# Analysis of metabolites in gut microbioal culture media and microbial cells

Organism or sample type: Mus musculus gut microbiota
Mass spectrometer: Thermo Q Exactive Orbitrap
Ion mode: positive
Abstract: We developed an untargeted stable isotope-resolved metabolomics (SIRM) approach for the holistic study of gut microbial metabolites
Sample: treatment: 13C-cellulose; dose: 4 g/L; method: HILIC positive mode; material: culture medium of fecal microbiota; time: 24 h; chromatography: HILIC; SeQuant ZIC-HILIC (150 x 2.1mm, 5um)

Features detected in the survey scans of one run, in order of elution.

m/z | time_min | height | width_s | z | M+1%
261.1228 | 5.75 | 5.9e5 | 16 | - | -
436.1843 | 5.75 | 5.5e5 | 19 | - | -
209.0918 | 5.77 | 2.6e6 | 16 | - | -
143.1178 | 5.77 | 1.9e6 | 9 | - | -
408.1537 | 5.77 | 1.3e6 | 9 | - | -
86.1069 | 5.77 | 5.5e5 | 21 | - | -
137.0267 | 5.77 | 5.3e5 | 29 | - | -
257.0802 | 5.80 | 1.4e6 | 10 | - | -
118.0821 | 5.80 | 1.1e6 | 11 | - | -
131.9514 | 5.80 | 1.1e6 | 27 | - | -
242.1574 | 5.80 | 1.0e6 | 23 | - | -
126.0774 | 5.80 | 7.7e5 | 11 | - | -
276.1278 | 5.80 | 6.6e5 | 13 | - | -
271.1394 | 5.80 | 6.5e5 | 26 | - | -
274.1390 | 5.82 | 1.0e6 | 13 | - | -
192.0652 | 5.82 | 8.4e5 | 14 | - | -
247.0797 | 5.82 | 7.4e5 | 6 | - | -
208.0964 | 5.87 | 3.3e6 | 20 | - | -
132.0596 | 5.87 | 3.2e6 | 9 | - | -
164.0565 | 5.87 | 3.0e6 | 17 | - | -
86.1183 | 5.87 | 2.1e6 | 14 | - | -
226.0949 | 5.87 | 1.6e6 | 16 | - | -
207.1853 | 5.87 | 1.1e6 | 11 | - | -
310.0771 | 5.87 | 9.3e5 | 9 | - | -
294.1807 | 5.87 | 7.8e5 | 6 | - | -
207.0874 | 5.87 | 6.8e5 | 7 | - | -
434.1796 | 5.89 | 1.1e6 | 10 | - | -
321.1110 | 5.89 | 8.1e5 | 13 | - | -
167.0814 | 5.89 | 7.2e5 | 23 | - | -
271.1758 | 5.92 | 3.3e6 | 14 | 1 | 9
90.1103 | 5.92 | 1.6e6 | 20 | - | -
665.3120 | 5.92 | 1.4e6 | 9 | - | -
115.0755 | 5.92 | 1.4e6 | 23 | - | -
604.2956 | 5.92 | 1.2e6 | 11 | - | -
137.0454 | 5.92 | 1.2e6 | 14 | - | -
277.1387 | 5.92 | 1.0e6 | 13 | - | -
483.2547 | 5.92 | 9.1e5 | 10 | - | -
182.0922 | 5.92 | 8.4e5 | 10 | - | -
398.2022 | 5.92 | 7.4e5 | 10 | - | -
302.2063 | 5.92 | 5.7e5 | 20 | - | -
84.0813 | 5.94 | 2.7e6 | 19 | - | -
137.1184 | 5.94 | 1.8e6 | 17 | - | -
289.1388 | 5.94 | 1.6e6 | 13 | - | -
308.1019 | 5.94 | 1.3e6 | 10 | - | -
850.4731 | 5.94 | 1.2e6 | 11 | - | -
114.0915 | 5.94 | 9.6e5 | 27 | - | -
76.0949 | 5.94 | 7.9e5 | 17 | - | -
344.1442 | 5.94 | 7.2e5 | 26 | - | -
132.0613 | 5.96 | 5.5e6 | 13 | - | -
82.0657 | 5.96 | 8.9e5 | 16 | - | -
262.1392 | 5.96 | 6.7e5 | 9 | - | -
392.1474 | 5.99 | 5.3e6 | 11 | 1 | 15
175.0864 | 5.99 | 2.0e6 | 16 | - | -
80.0501 | 5.99 | 1.4e6 | 16 | - | -
146.1649 | 5.99 | 1.1e6 | 14 | - | -
132.1210 | 5.99 | 8.4e5 | 14 | - | -
660.2996 | 5.99 | 6.5e5 | 9 | - | -
229.0637 | 5.99 | 5.7e5 | 9 | - | -
267.1209 | 5.99 | 5.3e5 | 10 | - | -
132.1429 | 6.01 | 4.5e6 | 13 | - | -
144.0805 | 6.01 | 2.8e6 | 14 | - | -
253.1290 | 6.01 | 2.0e6 | 56 | - | -
86.1187 | 6.01 | 1.9e6 | 7 | - | -
235.1184 | 6.01 | 1.8e6 | 6 | - | -
249.0976 | 6.01 | 1.8e6 | 11 | - | -
571.3070 | 6.01 | 1.6e6 | 10 | - | -
462.1190 | 6.01 | 1.2e6 | 7 | - | -
285.0895 | 6.01 | 1.0e6 | 10 | - | -
239.1497 | 6.01 | 1.0e6 | 9 | - | -
747.3311 | 6.01 | 9.9e5 | 10 | - | -
235.0822 | 6.01 | 9.3e5 | 11 | - | -
133.1102 | 6.01 | 8.1e5 | 6 | - | -
174.1234 | 6.01 | 7.2e5 | 14 | - | -
303.1654 | 6.01 | 7.1e5 | 13 | - | -
86.1039 | 6.01 | 6.6e5 | 10 | - | -
357.2121 | 6.01 | 6.2e5 | 19 | - | -
132.1149 | 6.04 | 1.3e6 | 16 | - | -
288.0999 | 6.04 | 1.2e6 | 11 | - | -
162.1340 | 6.04 | 1.2e6 | 9 | - | -
106.9987 | 6.04 | 1.1e6 | 7 | - | -
644.3018 | 6.04 | 1.1e6 | 11 | - | -
118.0653 | 6.04 | 8.2e5 | 13 | - | -
189.1231 | 6.04 | 8.0e5 | 16 | - | -
333.1757 | 6.04 | 6.2e5 | 11 | - | -
169.0969 | 6.04 | 6.2e5 | 29 | - | -
236.1278 | 6.04 | 5.5e5 | 14 | - | -
148.0425 | 6.06 | 5.3e6 | 7 | - | -
388.2723 | 6.06 | 3.8e6 | 7 | - | -
162.0759 | 6.06 | 1.0e6 | 14 | - | -
387.2687 | 6.06 | 7.2e5 | 6 | - | -
329.1698 | 6.06 | 5.6e5 | 6 | - | -
124.0587 | 6.08 | 4.6e6 | 7 | - | -
448.2280 | 6.08 | 2.1e6 | 7 | - | -
198.0870 | 6.08 | 2.0e6 | 7 | - | -
449.1689 | 6.08 | 1.9e6 | 9 | - | -
273.0898 | 6.08 | 1.8e6 | 10 | - | -
217.1179 | 6.08 | 1.6e6 | 16 | - | -
161.0919 | 6.08 | 1.6e6 | 10 | - | -
309.0898 | 6.08 | 1.3e6 | 10 | - | -
346.1964 | 6.08 | 1.3e6 | 9 | - | -
